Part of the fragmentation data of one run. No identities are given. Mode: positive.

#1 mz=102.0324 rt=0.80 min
79.0155;560
88.0219;893
91.0259;999

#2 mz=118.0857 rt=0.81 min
77.6712;146
81.0698;487
98.5063;560
118.0846;999

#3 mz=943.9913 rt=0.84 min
157.0818;198
495.0772;165
604.6886;136
613.7466;132
615.1313;277
618.8151;116
681.9372;136
719.0602;194
745.2668;136
764.9493;136
799.0369;91
900.9301;87
910.3228;111
943.9882;999

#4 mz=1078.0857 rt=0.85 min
154.0938;153
157.0828;999
158.0851;335
405.1217;73
554.7660;93
571.2376;69
649.0101;62
673.6871;102
747.0589;102
758.6611;69
808.9975;100
834.8552;71
888.9583;69
969.6263;71

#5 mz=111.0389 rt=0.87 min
88.0220;437
90.9501;194
97.0399;409
99.0115;999
100.0475;146

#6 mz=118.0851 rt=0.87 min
77.0208;303
99.9500;427
113.9604;462
118.0867;999

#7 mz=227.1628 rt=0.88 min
83.0889;564
99.0458;647
135.0782;472
135.1143;906
149.1321;601
151.0390;509
151.1124;888
151.1368;574
167.1447;592
179.0277;444
186.9498;481
196.1332;527
209.1537;999
227.1599;620

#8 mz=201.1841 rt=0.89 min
115.9768;701
117.9290;760
125.0942;999
133.9898;656
150.9535;686
153.1229;731
156.1314;940
158.9598;597
159.9602;641
159.9929;611
171.9698;805
176.9715;776
178.9957;686
182.9834;671

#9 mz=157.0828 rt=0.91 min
86.1040;309
135.8951;36
139.1121;202
157.0828;999

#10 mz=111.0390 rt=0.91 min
88.0239;301
97.0260;855
99.0042;795
99.0181;999
99.1150;518

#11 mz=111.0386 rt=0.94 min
96.0066;642
99.0160;999

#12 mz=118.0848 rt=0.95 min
82.0123;127
99.9420;123
118.0856;999

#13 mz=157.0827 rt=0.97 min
117.1035;298
126.0119;333
141.0933;369
157.0817;999

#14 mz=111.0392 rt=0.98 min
84.0630;524
86.9991;508
87.0214;180
87.0474;360
97.0262;672
99.0108;999
99.0675;139
104.8605;262
111.0420;500

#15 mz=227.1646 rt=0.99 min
97.0614;927
119.9758;999
122.1061;811
127.1482;912
135.1173;739
147.1165;854
153.1200;753
167.1381;912
169.0443;956
184.9815;984
185.9941;796
195.1376;695
209.1519;724
210.1523;984

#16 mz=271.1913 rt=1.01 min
74.9930;353
107.0850;507
119.0825;284
141.0485;361
197.1451;415
207.1045;500
211.2085;553
229.2199;223
242.0294;377
252.8836;284
255.2411;223
271.1880;999

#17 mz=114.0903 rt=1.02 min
93.7430;336
96.0846;403
97.0281;462
114.0882;999

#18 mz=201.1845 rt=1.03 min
117.0756;130
117.0907;356
139.9481;212
141.9614;746
146.9623;260
156.0917;260
156.1264;68
167.1396;349
169.0391;513
179.0250;417
181.1540;356
182.1212;376
183.9690;356
201.1847;999

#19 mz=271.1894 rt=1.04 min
105.0540;281
163.1059;188
173.0038;169
202.1677;253
229.2170;52
233.0797;230
235.0262;277
235.2060;202
247.2814;52
251.1542;263
255.1713;220
271.1883;999

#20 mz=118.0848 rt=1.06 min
100.9882;351
105.5170;292
118.0863;999

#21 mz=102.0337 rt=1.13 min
75.0067;331
79.0209;749
79.0898;43
88.0224;999
97.0315;289
99.0240;56

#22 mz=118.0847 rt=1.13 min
99.0378;372
118.0851;999

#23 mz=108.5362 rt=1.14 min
87.0028;509
90.9443;372
97.5105;545
98.5103;999
99.7871;109

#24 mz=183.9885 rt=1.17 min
90.9463;373
95.0837;396
97.9704;888
112.9524;365
113.9652;904
131.9771;523
141.9594;579
143.9962;491
148.9743;380
149.1268;412
156.1414;516
159.9697;999
162.0135;396
177.9786;587

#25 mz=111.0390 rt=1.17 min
79.0174;972
88.0351;240
91.0241;759
96.0067;626
99.0113;999

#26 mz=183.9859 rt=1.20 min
76.9388;390
97.9683;420
98.9726;238
113.9667;335
125.0609;268
125.9897;384
132.9626;341
138.9691;329
141.9583;481
142.9525;286
159.9692;999
161.9653;475
162.0058;445
167.0136;335

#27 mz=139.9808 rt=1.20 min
81.9421;298
95.0875;308
116.9659;482
121.9699;273
122.0512;164
134.0152;249
139.9828;999

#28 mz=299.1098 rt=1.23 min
85.1015;999
140.0821;917
189.1307;752
239.2415;835
240.0971;534
257.2459;985
257.2874;752
258.0437;301
258.2577;397
274.9203;890
281.1522;492
297.1300;780
297.2397;561

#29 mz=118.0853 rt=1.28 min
100.0216;70
118.0854;999

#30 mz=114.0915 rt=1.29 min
88.7978;386
114.0898;999

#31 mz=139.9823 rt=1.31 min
80.9482;333
84.9590;999
98.9535;483
102.9697;316
116.9676;541
117.9650;366
120.9774;858
121.0277;366
121.0648;316
139.9841;924

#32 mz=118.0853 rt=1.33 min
117.0544;191
118.0851;999
118.1061;288

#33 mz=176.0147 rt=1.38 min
79.9834;40
97.0653;416
106.9913;396
107.9508;490
115.9768;248
116.9293;94
116.9745;362
158.0025;999
158.0225;329
158.9585;134
159.0061;442

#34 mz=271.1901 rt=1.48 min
96.0885;392
97.1006;321
122.1061;380
197.9275;220
218.0778;369
224.8704;351
225.1299;214
227.1238;416
227.1808;214
229.2259;262
244.9671;244
247.2532;315
252.9752;416
271.1927;999

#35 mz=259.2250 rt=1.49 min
96.0846;495
131.9724;322
182.1721;619
183.1747;999
185.1384;355
189.1240;603
195.1016;355
201.1372;537
202.1874;396
206.1900;140
219.2124;231
257.1949;421

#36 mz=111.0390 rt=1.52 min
87.0056;999
88.0220;999
96.0105;885
103.9342;742
111.0378;828

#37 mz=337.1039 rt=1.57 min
95.0468;374
101.0581;435
192.9886;294
202.9796;429
208.9884;221
295.1731;319
297.1814;264
307.2380;264
312.1499;380
315.1425;300
316.8423;227
319.3420;288
326.6843;313
337.1015;999

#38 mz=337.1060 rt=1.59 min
140.9966;348
169.0107;377
176.0793;385
177.0126;318
240.2235;385
275.2567;348
279.0163;363
293.0219;437
314.1341;333
320.2985;311
321.2420;370
332.1328;311
335.0957;407
337.1064;999

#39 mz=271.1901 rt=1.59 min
99.1190;214
107.0830;144
119.0955;30
135.1129;303
211.2102;234
229.2169;149
231.1443;184
250.1344;268
253.0101;85
254.9046;219
271.1894;999

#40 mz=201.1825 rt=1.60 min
97.9881;384
103.0766;695
109.1002;352
120.9380;392
144.0033;527
157.0469;416
160.9650;480
176.9774;248
179.1022;999
181.0576;136
182.0783;464

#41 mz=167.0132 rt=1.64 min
87.0437;524
95.0450;387
109.0671;604
125.9862;951
130.9991;362
131.0720;999
133.0573;250
139.9811;370
142.0349;508
144.9569;274
154.9687;193

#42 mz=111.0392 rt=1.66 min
79.0171;375
87.0011;77
96.0087;281
97.0321;292
98.9726;66
99.0129;999

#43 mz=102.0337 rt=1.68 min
78.9272;435
79.0138;467
79.0527;693
88.0193;999
97.0281;999

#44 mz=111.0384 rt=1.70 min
79.0156;556
87.0039;360
87.8840;488
88.0239;601
97.0321;406
97.0928;150
98.9429;338
99.0107;999
99.1091;113
100.0295;428

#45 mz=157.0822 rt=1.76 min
95.0449;450
97.9901;357
129.9749;357
157.0844;999

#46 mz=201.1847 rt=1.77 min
97.1006;426
115.9790;546
121.0408;509
135.9484;342
141.0532;213
141.0887;435
149.9854;416
177.9599;324
183.9420;259
183.9825;472
184.1734;740
184.9815;342
201.1874;999

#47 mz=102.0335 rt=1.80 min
79.0161;371
84.9568;244
88.0220;999
89.8632;26
93.0495;109
97.0263;244
100.0316;214

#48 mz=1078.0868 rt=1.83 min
154.0987;320
157.0821;999
157.1043;320
158.0901;208
159.0614;254
333.1989;172
367.0284;228
621.9792;228
670.6925;304
811.0458;188
901.9985;243
989.9685;259
994.9475;183
1036.3104;249

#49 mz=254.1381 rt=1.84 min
105.0703;637
121.0999;495
132.1019;571
149.0631;999
169.1038;523
205.0385;399
219.2067;485
233.0585;390
234.9562;666
248.0011;609

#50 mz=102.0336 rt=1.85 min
79.0156;440
88.0230;999
91.0259;881
91.0809;161
97.0311;752

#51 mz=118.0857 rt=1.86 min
117.0541;214
118.0859;999

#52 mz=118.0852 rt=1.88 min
102.6250;69
118.0852;999

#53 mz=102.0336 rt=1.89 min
79.0178;317
88.0221;999
97.0262;565
99.0438;61

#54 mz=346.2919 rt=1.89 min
199.1663;999
200.1685;283
264.8228;118
264.8648;338
268.8658;181
270.9234;283
293.2159;268
316.1740;236
325.0193;260
327.9360;228
329.2622;283
330.9200;47

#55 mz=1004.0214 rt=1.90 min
139.0815;297
222.1806;359
268.1231;351
529.0824;398
635.1818;281
721.1135;265
758.2445;351
773.2739;328
777.9412;304
834.8317;382
897.8471;297
943.6963;289
943.9938;999
944.9649;351

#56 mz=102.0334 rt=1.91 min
79.0192;999
79.0791;144
88.0240;638
97.0278;867

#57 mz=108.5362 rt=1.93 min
86.9991;298
98.5130;999
98.9764;50

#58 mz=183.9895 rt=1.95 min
86.1076;351
87.0770;235
97.9605;264
98.9606;370
100.8962;303
125.9851;384
140.0750;327
141.9612;735
143.9961;274
156.1661;331
159.9702;999
160.0783;341
160.9716;274
174.0853;351

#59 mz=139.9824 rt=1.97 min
77.0103;504
82.8788;300
84.9585;345
109.0275;495
116.9672;840
117.9656;300
120.9773;416
121.0254;398
121.9765;336
122.9709;141
139.9817;999

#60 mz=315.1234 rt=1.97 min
87.0455;603
90.9766;945
114.9514;441
149.0583;999
159.9828;477
161.1340;360
167.0290;387
216.1181;720
248.9159;351
281.1756;387
281.9762;567
293.1614;504
295.9832;495
313.1940;468

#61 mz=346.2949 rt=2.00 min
175.0626;443
193.1379;245
194.0645;215
199.1695;999
200.1657;251
225.0405;329
262.8563;185
264.8681;365
299.1348;239
303.1435;257
307.2521;257
309.0633;191
317.1328;227
317.2142;281

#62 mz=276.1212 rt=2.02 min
132.1031;475
157.0420;230
164.1639;217
194.1117;108
194.8186;122
195.9106;90
276.1201;999

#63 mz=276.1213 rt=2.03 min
85.0264;242
105.0193;192
132.1028;266
133.1031;164
157.0493;172
158.0525;217
175.1204;229
201.0724;254
201.1796;160
233.9576;156
239.1279;192
243.1813;328
257.2492;197
276.1201;999

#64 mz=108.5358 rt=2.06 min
87.0021;325
89.5073;385
97.0301;300
98.4669;215
98.5109;999
98.5695;240
98.6662;190
98.7116;115
98.8084;90
106.5179;255

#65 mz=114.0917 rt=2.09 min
95.0488;491
114.0917;999

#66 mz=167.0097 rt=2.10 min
84.9586;640
116.9681;282
131.9268;235
134.0567;264
141.1738;276
144.9569;376
148.9695;317
149.0241;999
149.9684;259
162.0110;405
163.0247;165

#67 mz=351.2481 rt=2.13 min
161.0609;244
227.1988;414
267.0793;122
275.1644;560
351.2503;999

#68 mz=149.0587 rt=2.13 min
121.0998;999
122.0204;708
131.9993;763
149.0579;874

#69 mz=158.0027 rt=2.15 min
106.9934;999
113.9603;624
116.9780;721
126.0410;943
139.0488;749
139.9669;638
141.8666;901
146.9599;624

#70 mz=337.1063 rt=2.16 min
151.1050;220
176.9404;271
253.1587;299
253.1809;288
255.1110;282
277.1598;248
278.0972;209
295.1732;254
296.9246;226
297.2124;243
314.1729;265
319.2971;293
332.1581;282
337.1040;999

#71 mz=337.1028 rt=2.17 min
114.0898;170
178.9691;177
227.0670;151
251.0691;249
255.1014;222
257.1408;222
267.0598;192
289.9536;177
295.1664;124
301.0461;136
314.1412;185
331.2602;279
335.2923;234
337.1022;999

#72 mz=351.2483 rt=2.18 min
143.0483;348
297.1507;486
310.8973;532
311.8621;339
313.1940;266
314.8710;467
320.0566;385
333.3076;376
339.9386;174
341.0538;128
344.7868;92
351.2474;999

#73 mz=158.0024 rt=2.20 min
106.9924;744
107.8929;744
133.9782;999
141.0907;611
149.0640;533

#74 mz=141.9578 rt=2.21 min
91.0277;190
97.1241;607
102.0377;999
111.0462;354
118.9674;696
119.0282;696
139.9879;569

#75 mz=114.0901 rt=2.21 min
93.5256;457
94.1283;36
114.0915;999

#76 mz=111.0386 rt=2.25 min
79.0138;405
87.0023;999
87.0827;207
88.0239;551
96.0067;620
97.0275;930
98.9825;172
99.0181;448
99.1368;155
100.0316;715

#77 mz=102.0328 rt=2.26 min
82.0196;308
84.9586;941
88.0228;999
89.0152;266
91.0240;441

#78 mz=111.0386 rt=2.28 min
77.9992;844
78.9979;939
79.0156;773
88.0234;999
96.0087;939
98.9508;464
99.0111;856
99.0517;559
99.1230;262

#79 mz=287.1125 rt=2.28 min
83.0508;464
105.0323;999
116.9767;492
129.0541;500
165.0796;289
189.9079;528
199.0591;387
219.9785;394
251.0887;373
269.1083;859
269.2084;366
271.1909;281
285.2104;359
285.2909;366

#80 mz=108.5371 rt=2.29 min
87.0029;180
97.5135;814
98.5118;999
98.5952;54
98.6465;144
99.5232;191
99.5371;144
99.8527;90
104.4720;114
106.4154;150

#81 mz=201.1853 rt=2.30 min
140.9730;525
141.9543;677
159.9653;254
166.9597;914
185.0816;999
185.1114;694
192.1776;237

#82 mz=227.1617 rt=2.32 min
115.1156;999
122.0710;613
129.1376;240
143.9962;440
149.1287;706
152.1135;506
154.0962;932
161.9704;533
181.9469;719
191.0685;773
209.1006;346
209.1466;586
209.9466;706
215.0441;80

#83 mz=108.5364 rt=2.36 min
87.0047;999
90.0045;714
96.1002;285
98.9350;396

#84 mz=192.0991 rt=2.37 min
127.0698;388
136.0481;634
137.1075;373
149.9659;395
151.9346;388
175.1125;291
181.0469;447
185.9616;380
192.1005;999

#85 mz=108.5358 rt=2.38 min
87.0019;280
89.5073;302
90.9463;210
98.0157;399
98.5129;999
98.6287;88

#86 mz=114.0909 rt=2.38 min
82.5353;324
96.0534;288
114.0893;999

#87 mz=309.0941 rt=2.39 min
161.0634;257
175.0284;272
199.0198;435
238.0930;311
247.1314;277
247.1595;228
258.8684;267
263.2336;307
272.2307;262
277.9481;311
287.6935;252
307.1511;237
307.2521;287
309.0945;999

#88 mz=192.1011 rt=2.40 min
105.0255;515
125.9875;531
126.9645;406
131.9245;382
133.0847;398
145.9927;359
148.0174;382
151.1124;375
155.9725;437
158.9736;445
167.9759;624
174.9600;460
181.0443;999
192.1046;749

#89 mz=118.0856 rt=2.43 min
113.9647;167
118.0849;999

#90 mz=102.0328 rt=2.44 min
79.0167;999
88.0222;586
88.0612;579
91.9101;376
99.9660;346
100.0276;406

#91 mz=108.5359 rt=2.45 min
87.0069;283
89.5079;219
97.5106;313
98.5117;999
105.0112;293

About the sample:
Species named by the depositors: Homo sapiens
Mass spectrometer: maXis
Preparation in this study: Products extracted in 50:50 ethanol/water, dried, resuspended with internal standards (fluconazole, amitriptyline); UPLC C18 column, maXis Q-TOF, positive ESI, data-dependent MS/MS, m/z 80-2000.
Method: UPLC-Q-TOF maXis positive mode
Material: personal beauty product
Dataset: Personal Beauty products used during T0 and T7-T9
Repository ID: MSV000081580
